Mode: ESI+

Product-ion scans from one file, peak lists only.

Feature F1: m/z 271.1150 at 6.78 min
271.1150	100
197.0790	63
123.0410	31
84.9598	19
137.0580	15
200.9180	14
256.9040	14
125.0220	14
228.9120	9
83.0102	7
242.9230	6
260.9330	6
257.9060	6
230.9130	5
234.8990	4
132.1140	3
148.9650	3

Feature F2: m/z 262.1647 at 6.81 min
262.1670	100
156.1380	86
202.1440	76
244.1540	47
184.1330	38
198.1490	33
216.1590	32
84.9597	32
160.0600	32
174.9010	32
90.0552	32
248.9020	28
95.0853	27
192.9110	20
180.1390	13
220.9050	11
114.0550	11
138.1280	8

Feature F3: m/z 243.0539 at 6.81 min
229.0410	100
185.0490	49
203.0590	28
211.0290	23
167.0380	19
84.9597	15
228.9190	9
184.9130	9
196.9220	8
224.9200	8
214.9320	7
216.9150	7
210.9480	7
200.9200	7
56.9651	7
182.9090	6
183.9130	5
151.0080	4

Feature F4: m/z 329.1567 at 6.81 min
329.1600	100
98.9848	57
197.0780	38
315.8850	36
302.1030	22
183.0650	21
255.1220	18
242.9240	16
297.8780	15
174.9930	13

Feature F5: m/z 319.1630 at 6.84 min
129.1020	100
217.0820	40
88.0392	29
72.0809	27
84.0808	26
246.1800	20
181.0610	19
276.1700	18
202.1200	17
120.0810	17
84.0444	15
245.0760	14
102.0550	11
118.0860	10
199.0710	10
280.1470	10
311.1010	8
147.1130	6

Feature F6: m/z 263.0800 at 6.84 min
248.9010	100
174.9000	89
192.9110	78
84.9596	78
203.0590	71
220.9080	34
248.9670	34
221.0690	29
185.0500	27
230.8910	16
208.8850	16
156.8910	11
237.9080	11
210.9230	11
231.0550	9
202.8950	9
216.9550	9
238.9170	8

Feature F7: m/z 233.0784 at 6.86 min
219.0240	100
201.0470	88
173.0480	80
205.0100	50
84.9597	38
189.0160	31
191.0590	22
155.0360	18
158.9270	18
175.0010	16
187.0010	16
171.0060	15
204.9320	12
186.9210	11
156.9900	11
99.0801	10
100.9910	10
176.9370	10

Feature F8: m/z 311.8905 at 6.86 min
297.8760	100
110.0700	33
105.0470	24

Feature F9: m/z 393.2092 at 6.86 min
393.2090	100
106.1400	1

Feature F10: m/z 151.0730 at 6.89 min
104.9630	100
88.9683	46
86.9533	31
72.9370	27
118.9790	22
102.9480	17
74.9527	15
90.9478	15
56.9425	14
118.9430	13
122.9740	10
119.0190	8
136.9900	8
132.9590	8
88.9322	8
84.9595	6
101.0090	5
89.9403	5

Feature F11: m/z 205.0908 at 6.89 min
205.0910	100
183.0780	20
190.9960	16
161.0650	11
191.9710	4
172.9860	4
139.0510	4
187.0000	2
177.9570	2
145.9660	2
127.9560	2
189.0430	2
159.9460	1
84.9595	1
149.0230	1
145.0170	1
163.9780	1
163.0280	1

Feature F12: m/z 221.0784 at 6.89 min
90.9767	100
221.0760	92
207.0110	24
84.9595	18
122.0580	10
206.9290	10
160.9250	7
163.0070	7
161.0130	6
161.0960	5
56.9648	5
88.9522	4

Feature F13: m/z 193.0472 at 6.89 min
132.9560	100
178.9640	62
72.9372	56
116.9610	47
90.9479	41
160.9530	41
164.9820	37
150.9680	35
146.9680	32
84.9597	27
104.9630	22
102.9490	18
56.9423	18
118.9440	17
193.0470	14
147.9650	13
161.0120	13
128.9560	13

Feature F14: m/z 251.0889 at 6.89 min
177.0220	100
223.0280	38
195.0330	24
241.0390	23
206.9800	16
159.0120	14
236.9920	8
188.9690	7
218.9800	7
84.9595	4
232.9290	4
56.9656	3
205.0160	3

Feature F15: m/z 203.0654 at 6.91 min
203.0640	100
84.9597	50
188.9980	49
185.0060	14
170.9920	12
161.0110	6
174.9870	5
102.9700	5
158.9900	4
171.0610	4
173.0040	4
157.0180	4
175.9650	4
144.9970	3
189.0430	3
170.9600	3
185.0670	3
156.9670	3

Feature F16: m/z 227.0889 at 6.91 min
227.0890	100
84.9598	96
212.9450	77
90.9765	77
158.9660	18
203.9390	12
195.1000	10
194.9380	10
213.0440	10
159.0140	10
168.9250	9
186.9350	9
185.9270	7
102.9710	7
183.9130	6
181.0830	6
209.0140	6
210.9890	5

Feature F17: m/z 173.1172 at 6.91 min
159.0130	100
141.0030	7
80.9450	7
156.9980	7
130.9820	7
112.9710	4
144.9970	4
116.9660	4
98.9553	4
96.9628	3

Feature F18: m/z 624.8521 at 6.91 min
624.8490	100
129.1020	40
110.0710	11
240.1340	11
559.3030	8
462.2780	5
335.2110	5
490.2790	5
260.2000	4
267.1090	4
568.3130	4
559.7980	4
619.3200	3
615.8240	3
251.1500	3
465.9150	3
616.3400	3
222.1250	3

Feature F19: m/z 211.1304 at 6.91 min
211.1330	100
151.0730	66
80.9476	48
123.0420	34
84.9597	32
197.0490	30
196.9200	28
62.9820	21
179.0680	21
196.9670	17
119.0860	16
193.0850	14
70.0652	11
165.0930	11
109.1440	10
165.1290	9
180.8370	9

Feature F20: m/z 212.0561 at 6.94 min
212.0560	100
119.0850	16
153.0730	15
125.0430	7
145.9670	5
198.9860	4
91.0540	4
84.9598	4
159.9830	3
177.9920	3
181.9180	2
127.9570	2
111.0280	2
107.0860	2
163.9780	2

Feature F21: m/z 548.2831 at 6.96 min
548.2840	100
504.2930	31
256.1440	17
70.0659	16
141.1040	16
155.1190	14
357.2280	14
294.1970	11
239.1170	10
183.1230	8
152.0830	8
110.0720	8
153.1040	8
112.0890	7
180.0780	7
72.0817	6
223.1220	6
338.1810	6

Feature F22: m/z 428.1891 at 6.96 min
133.0610	100
86.0963	93
184.0740	71
88.0393	70
132.1020	62
244.0910	38
227.0650	31
102.0550	28
283.1250	24
84.0444	23
412.1660	21
428.1930	19
70.0651	18
243.1350	15
327.1320	14
226.0820	13
209.0550	11
398.1520	10

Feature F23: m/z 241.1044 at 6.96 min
241.1040	100
183.9120	31
229.0000	29
227.0170	25
227.9380	14
201.9220	13
226.9230	9
84.9597	7
100.0750	6
209.1240	5
224.9300	5
209.0810	5
210.9890	5
211.0290	5
192.9810	5
226.9670	4
223.0230	3
134.0490	3

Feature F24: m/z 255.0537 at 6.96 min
240.9380	100
84.9597	59
241.0390	45
227.0600	37
225.0440	34
157.0180	29
245.0710	27
212.9460	25
175.0290	24
198.9270	21
223.0630	18
227.0170	17
197.0480	17
56.9653	15
181.0140	14
226.9220	14
211.0310	12
214.9240	11

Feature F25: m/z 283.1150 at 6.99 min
265.9810	100
223.9700	72
143.0730	12
117.0570	11
237.0020	6
158.0830	4

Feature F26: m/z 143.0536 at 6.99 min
143.0540	100
79.0543	85
113.0420	62
67.0542	38
115.0580	34
118.9540	19

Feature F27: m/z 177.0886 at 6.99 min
84.9597	100
102.9700	10
144.9940	9
98.9867	9
163.0020	7
100.9580	6
149.0120	5
116.9980	5
131.0010	4

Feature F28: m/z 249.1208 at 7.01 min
220.9080	100
84.9596	89
174.8990	85
234.9610	74
192.9100	72
191.0680	57
202.8950	42
156.8890	24
188.9680	24
202.9830	20
206.9770	18
184.8860	18
235.0500	17
90.9862	17
54.0110	13

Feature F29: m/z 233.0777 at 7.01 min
201.0470	100
219.0240	95
173.0480	61
205.0110	44
233.0780	31
84.9597	24
189.0150	23
155.0370	20
62.9819	17
143.0450	16
191.0580	15
186.9990	15
158.9290	13
174.0090	12
204.9350	10
171.0070	9
120.0810	8
175.0010	8

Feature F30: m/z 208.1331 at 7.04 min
208.1350	100
162.1280	71
190.1220	26
106.0650	11
180.1380	11
84.9600	4
193.9720	4
179.9580	3
104.9630	3
147.9670	3
107.0730	3
149.0600	2

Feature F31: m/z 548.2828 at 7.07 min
548.2830	100
504.2920	24
141.1020	14
155.1170	14
294.1910	14
357.2260	11
70.0652	11
152.0820	9
183.1220	8
401.2150	8
180.0780	7
153.1020	6
72.0812	6
96.0805	5
223.1200	5
112.0870	5
181.0970	5
338.1840	4

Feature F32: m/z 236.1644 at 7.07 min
222.0510	100
223.0620	88
189.1280	44
151.0190	30
204.0660	24
236.1680	21
160.0750	18
90.9765	17
84.9594	13
176.0720	13
222.9770	12
107.0520	10
73.0470	9
218.1510	9
207.0700	9
121.0630	8
221.9790	8
130.0650	8

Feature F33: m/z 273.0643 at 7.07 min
258.9000	100
202.9120	78
203.0590	31
185.0480	30
84.9597	23
230.9070	21
227.0590	20
245.0710	20
98.9752	13
220.9240	12
240.8880	11
218.8720	10
216.8900	9
273.0610	9
167.0370	7
237.1180	7
58.0660	7
263.0780	6

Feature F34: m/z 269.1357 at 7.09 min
226.9710	100
118.0610	28
144.0760	24
225.9670	22
181.0810	17
84.9596	14
123.0410	10
222.8990	8
117.0580	8
222.9890	8
240.9110	7
139.0740	7
188.0660	5
143.0720	4
80.9478	4
216.8620	4
170.0550	4
204.8880	4

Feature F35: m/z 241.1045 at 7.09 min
183.9120	100
227.0160	91
229.0010	90
201.9230	37
227.9380	32
84.9600	28
226.9170	23
224.9270	22
211.0290	21
226.9650	16
198.9270	15
210.9880	15
203.9400	13
209.0820	13
129.8280	9
50.0740	8

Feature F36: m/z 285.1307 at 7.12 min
285.1290	100
84.9594	59
123.0410	43
256.8810	41
211.0940	29
238.8710	23
197.0780	19
242.9280	19
80.9480	18
85.0285	10
267.9750	9
137.0570	9
71.8966	8
134.9900	8

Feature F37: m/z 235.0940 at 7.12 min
235.0920	100
217.0810	13
220.9040	11
84.9588	10
207.0520	8
189.0420	6
221.0740	6
62.9811	5
221.0290	5
174.9000	5
193.0010	4
188.9680	4
220.9840	4
191.1010	4
202.8950	4
179.1050	3
206.9700	3
151.0180	3

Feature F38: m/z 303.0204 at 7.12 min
288.9280	100
270.9190	47
260.9340	30
274.9890	22
242.9230	19
211.0280	16
193.0180	14
84.9601	13
136.0490	10
293.0010	8
175.0090	8
190.0300	7
114.1390	6

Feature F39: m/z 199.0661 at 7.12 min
152.9690	100
106.9640	76
168.0480	63
184.9710	62
74.0965	51
104.9480	44
184.0420	30
134.9590	29
168.9750	27
100.0760	18
84.9593	14
167.0390	13
181.1170	11
91.9403	11
170.9790	10
88.9532	10
166.0860	10
74.9376	9

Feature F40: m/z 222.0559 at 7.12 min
222.0560	100
190.0300	42
191.0330	3
207.0330	3
190.0680	3
176.0680	2

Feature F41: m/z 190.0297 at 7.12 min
190.0300	100
84.9598	1

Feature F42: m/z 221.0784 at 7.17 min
221.0770	100
90.9765	32
190.0300	14
207.0100	6
84.9591	5
206.9290	3
122.0570	3
163.0060	3
161.0130	2
160.9240	2
178.9340	2
85.0646	2
189.0060	2
175.0050	1
57.0697	1
161.0970	1
156.0740	1
188.9210	1

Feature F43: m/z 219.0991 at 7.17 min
205.0110	100
187.0010	24
190.9960	15
175.0010	14
177.0430	13
219.0970	12
173.0490	11
201.0480	10
84.9595	7
191.0550	6
156.9910	6
159.0340	6
172.9800	4
189.0160	3
173.0120	3

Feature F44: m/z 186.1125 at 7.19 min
168.0480	100
140.1070	83
140.0530	47
90.9476	39
102.9470	37
107.9500	37
172.9940	37
119.9500	34
89.9405	31
144.9970	29
72.9372	27
108.9590	24
137.9600	23
71.9297	22
125.9600	17
140.9410	16
122.9300	16
84.9598	15

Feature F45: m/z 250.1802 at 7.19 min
193.0820	100
206.9780	82
84.9591	66
236.9930	64
190.0300	60
192.0700	56
188.9680	52
205.9820	50
218.9790	43
235.9500	36
221.9090	28

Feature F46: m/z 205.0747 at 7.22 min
190.9960	100
177.0430	48
172.9850	17
159.0330	17
191.9710	12
177.9560	11
187.0010	10
145.9670	9
195.0530	9
84.9595	9
176.9850	8
175.0010	6
141.0210	5
163.0000	5
149.0230	5
163.9760	5
191.0580	3
127.9550	3

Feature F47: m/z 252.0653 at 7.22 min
206.0240	100
224.0340	48
220.0390	26
194.0870	19
128.9640	16
55.9348	16
237.9060	15
127.9920	14
84.9592	13
85.0643	11
72.9370	11
90.9474	10
238.0470	10
71.9291	9
146.0020	9
89.9394	7
57.0700	6
105.9340	6

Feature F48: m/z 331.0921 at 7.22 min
331.0920	100
270.0760	19
254.0800	8
240.9130	4
226.0840	3
98.9837	3
253.0750	2
84.9597	2
298.8840	2

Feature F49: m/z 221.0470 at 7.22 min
90.9766	100
207.0330	69
189.0210	49
85.0647	30
57.0699	26
84.9599	21
190.0280	20
104.9630	14
206.9290	12
122.0580	12
193.0170	11
160.9230	8
175.0040	8
122.9730	6
72.9376	5
161.0130	5
158.9950	5
205.0150	4

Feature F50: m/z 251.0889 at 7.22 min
193.0840	100
206.9800	14
236.9920	9
218.9810	7
188.9700	7
233.1150	6
84.9593	4
98.9846	3

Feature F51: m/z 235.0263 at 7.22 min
84.9597	100
220.9060	96
188.9690	85
57.0702	68
85.0649	64
207.0580	59
202.8970	54
221.0720	47
202.9840	45
215.2610	41
179.1050	35
192.9100	32
156.8900	29

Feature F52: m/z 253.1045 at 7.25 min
253.1020	100
193.0840	95
84.9595	32
238.9440	24
207.0280	9
224.9350	8
225.0360	7
123.0420	6
224.9850	5
210.9510	5
238.8700	5
206.9250	4
208.9780	4
240.9380	4
220.9370	4
137.0570	4
98.9846	4
104.9630	3

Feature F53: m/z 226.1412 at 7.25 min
194.1150	100
226.1420	34
84.9598	3

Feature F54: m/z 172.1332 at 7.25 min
159.0130	100
158.0170	42
130.9820	11
116.9660	8
156.9970	7
109.1010	7
144.9970	6
80.9452	5
129.9850	4
96.9628	4
115.9700	3

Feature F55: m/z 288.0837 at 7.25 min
90.9765	100
288.0800	96
220.9330	41
84.9598	38
158.9640	32
97.0267	15

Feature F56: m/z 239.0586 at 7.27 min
225.0420	100
84.9597	19
227.0210	17
207.0300	14
224.9710	13
181.0530	11
207.1000	9
224.9280	6
206.9220	5
56.9652	5
90.9763	5
221.1160	4
73.0475	3
209.0660	3
211.0260	3
105.0010	3
75.0445	3

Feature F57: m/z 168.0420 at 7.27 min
108.9590	100
102.9480	79
90.9478	77
106.9430	63
75.9356	53
140.0530	50
112.0220	44
72.9372	38
104.9630	37
153.9670	34
71.9294	33
93.9471	28
89.9399	28
107.9500	24
93.9339	23
84.9600	23
55.9347	21
120.9580	18

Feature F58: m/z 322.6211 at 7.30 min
120.0810	100
308.9410	27
208.8850	23
301.1270	21
218.8670	17
190.8720	10
276.8700	10
271.1030	9
206.8690	8
227.0890	6
279.9250	6
258.8640	6
72.9367	5

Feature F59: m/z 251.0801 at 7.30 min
193.0840	100
206.9800	37
236.9940	20
188.9700	16
84.9595	13
218.9790	11
233.1180	8
98.9838	6
232.9280	6
177.0460	6
159.0120	5
192.9620	5
222.9410	4
191.0670	4
215.2400	4
176.1080	4
236.9460	3

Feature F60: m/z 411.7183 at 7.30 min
110.0710	100
411.7180	97
70.0651	54
244.1670	41
120.0800	36
285.1370	33
84.0803	28
257.1380	24
129.1020	19
147.1130	16
212.1200	9
229.1520	7

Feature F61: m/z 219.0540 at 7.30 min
205.0120	100
187.0010	23
190.9950	17
175.0010	14
177.0430	12
173.0490	10
201.0470	10
156.9910	6
191.0550	6
84.9600	6
159.0330	5
172.9870	4
161.0120	3

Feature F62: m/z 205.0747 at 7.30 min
190.9960	100
177.0430	48
172.9850	17
159.0330	17
191.9710	12
177.9560	11
187.0010	10
145.9670	9
195.0530	9
84.9595	9
176.9850	8
175.0010	6
141.0210	5
163.0000	5
149.0230	5
163.9760	5
191.0580	3
127.9550	3

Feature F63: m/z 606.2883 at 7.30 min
606.2880	100
562.2980	44
152.0820	20
70.0651	20
181.0970	19
415.2290	17
352.1990	14
154.0860	14
241.1280	12
72.0808	11
180.0760	10
281.1240	10
112.0870	8
199.1070	8
211.1080	7
213.1230	7
459.2220	6
120.0810	5

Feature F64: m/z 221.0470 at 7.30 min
90.9766	100
207.0330	69
189.0210	49
85.0647	30
57.0699	26
84.9599	21
190.0280	20
104.9630	14
206.9290	12
122.0580	12
193.0170	11
160.9230	8
175.0040	8
122.9730	6
72.9376	5
161.0130	5
158.9950	5
205.0150	4

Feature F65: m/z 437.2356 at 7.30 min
437.2360	100
376.3760	1
147.9860	1
68.9616	1

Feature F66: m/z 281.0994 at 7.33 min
248.8980	100
263.0880	84
189.0890	73
208.8820	71
84.9596	71
82.9447	61
248.9650	55
253.8800	45
174.9010	43
238.9500	39
245.0780	37
236.8800	35
252.8820	33
192.9070	31
225.0430	31
266.9980	28
84.9933	26
100.9420	24

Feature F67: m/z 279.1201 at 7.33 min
279.1210	100
232.9290	21
149.0230	20
80.9476	13
84.9594	8
191.1050	7
250.9390	7
208.8850	7
214.9180	5
158.9270	5
120.0810	4
204.9320	4
223.0680	3
81.0705	3
264.8730	3
236.8760	3
226.8930	2
217.1750	2

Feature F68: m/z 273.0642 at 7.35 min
258.9000	100
202.9120	65
203.0590	54
185.0490	42
255.0810	36
227.0590	34
84.9597	23
230.9060	22
245.0690	19
98.9749	17
218.8680	12
240.8900	11
152.0510	11
167.0370	11
259.0850	8
216.8900	8
220.8820	7
116.9860	7

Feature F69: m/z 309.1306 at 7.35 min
309.1290	100
169.0470	65
163.0730	60
262.8880	22
208.8830	17
236.8780	10
218.8660	10
190.8730	8
251.0900	5
206.8700	5
294.9020	5
264.8670	4
291.1090	4
205.0780	4
72.9366	4

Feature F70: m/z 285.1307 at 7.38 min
285.1300	100
197.0790	76
123.0420	55
84.9598	44
256.8840	27
211.0940	20
238.8720	18
242.9280	16
137.0570	11
80.9475	10
257.0690	7
267.0570	6
89.8620	5

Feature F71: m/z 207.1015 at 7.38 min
147.0800	100
207.1000	59
189.0910	19
143.0860	18
129.0700	16
161.0960	15
84.9596	12
178.9570	11
119.0850	11
105.0700	11
192.9670	10
146.9670	8
145.0640	7
165.0070	6
146.9960	6
174.9940	5
91.0537	4
95.0489	4

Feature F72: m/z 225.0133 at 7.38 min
210.9500	100
84.9595	59
62.9819	45
192.9400	12
209.0280	11
183.0130	10
207.0330	10
207.1000	8
193.0840	8
211.0460	7
144.9960	7
210.9930	6
200.9200	5
81.0696	5
216.9140	5
102.9700	5
164.9690	4
130.9820	4

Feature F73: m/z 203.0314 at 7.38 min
188.9980	100
84.9598	94
185.0070	21
170.9910	18
102.9700	13
110.9570	9
171.0640	9
174.9850	8
161.0120	8
171.0340	8
156.9620	8
125.0950	8
70.9581	7
163.0370	7
108.9410	7
154.9940	7
189.0450	7

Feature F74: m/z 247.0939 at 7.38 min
232.9280	100
158.9280	53
84.9597	44
204.9340	25
186.9220	25
214.9180	23
176.9380	15
219.0250	11
247.0900	11
184.9120	8
233.0420	6
218.9540	5
222.9420	5
189.0150	5
214.9600	5
183.9120	4
201.0110	4
189.8270	4
